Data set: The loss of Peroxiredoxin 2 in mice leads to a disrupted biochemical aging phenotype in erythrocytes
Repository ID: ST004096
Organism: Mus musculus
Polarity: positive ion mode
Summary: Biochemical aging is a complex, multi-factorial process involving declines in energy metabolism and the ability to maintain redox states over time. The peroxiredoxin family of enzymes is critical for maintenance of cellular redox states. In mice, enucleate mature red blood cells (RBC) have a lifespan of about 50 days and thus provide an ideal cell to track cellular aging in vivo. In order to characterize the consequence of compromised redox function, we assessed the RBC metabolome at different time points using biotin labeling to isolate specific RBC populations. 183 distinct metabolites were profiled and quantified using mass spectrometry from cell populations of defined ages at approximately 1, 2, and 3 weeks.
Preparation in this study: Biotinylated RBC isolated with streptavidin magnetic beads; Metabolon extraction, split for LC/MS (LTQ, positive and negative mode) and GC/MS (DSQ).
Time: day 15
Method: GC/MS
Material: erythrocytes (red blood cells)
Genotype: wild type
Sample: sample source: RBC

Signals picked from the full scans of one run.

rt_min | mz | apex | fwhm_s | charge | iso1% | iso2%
4.47 | 192.1 | 2.9e6 | 1 | 1 | 18 | 9
4.47 | 77.0 | 2.0e6 | 1 | 1 | 7 | 4
4.47 | 72.0 | 1.5e6 | 1 | - | - | -
4.47 | 272.1 | 1.1e6 | 1 | 1 | 19 | 7
4.47 | 188.1 | 8.4e5 | 2 | - | - | -
4.47 | 56.1 | 5.3e5 | 1 | - | - | -
4.47 | 100.0 | 5.3e5 | 2 | - | - | -
4.47 | 242.1 | 5.2e5 | 2 | - | - | -
4.47 | 104.0 | 4.8e5 | 2 | - | - | -
4.47 | 58.1 | 3.9e5 | 1 | - | - | -
4.47 | 59.1 | 3.9e5 | 2 | 1 | 10 | 12
4.47 | 225.1 | 4.1e5 | 2 | 1 | 20 | 19
4.47 | 102.1 | 3.6e5 | 2 | - | - | -
4.61 | 147.1 | 1.2e6 | 1 | 1 | 18 | 9
4.70 | 143.1 | 2.8e6 | 1 | 1 | 14 | 6
4.70 | 75.0 | 1.1e6 | 1 | - | - | -
4.70 | 203.3 | 3.4e5 | 1 | 1 | 14 | 17
4.70 | 188.2 | 5.5e5 | 1 | - | - | -
4.70 | 70.1 | 4.6e5 | 1 | - | - | -
4.74 | 83.7 | 2.3e6 | 2 | - | - | -
4.74 | 76.0 | 2.1e6 | 2 | - | - | -
4.74 | 194.9 | 4.3e5 | 1 | - | - | -
4.74 | 86.1 | 2.1e8 | 2 | 1 | 7 | -
4.74 | 73.0 | 9.9e7 | 2 | 1 | 9 | 5
4.74 | 198.1 | 3.4e7 | 1 | 1 | 13 | 4
4.74 | 85.0 | 3.1e7 | 1 | - | - | -
4.74 | 77.0 | 2.9e7 | 2 | 1 | 11 | 4
4.74 | 58.1 | 1.9e7 | 2 | - | - | -
4.74 | 56.1 | 1.7e7 | 2 | - | - | -
4.74 | 72.1 | 1.7e7 | 2 | - | - | -
4.74 | 70.1 | 1.2e7 | 2 | - | - | -
4.74 | 57.1 | 1.1e7 | 2 | - | - | -
4.74 | 127.1 | 7.1e6 | 1 | 1 | 11 | 7
4.74 | 120.0 | 6.7e6 | 2 | 1 | 12 | 5
4.74 | 130.1 | 5.0e6 | 1 | 1 | 18 | 5
4.74 | 84.2 | 4.7e6 | 2 | - | - | -
4.74 | 71.1 | 4.5e6 | 2 | - | - | -
4.74 | 69.1 | 4.2e6 | 2 | - | - | -
4.74 | 170.1 | 3.9e6 | 2 | 1 | 13 | 5
4.74 | 255.2 | 3.6e6 | 1 | 1 | 17 | 5
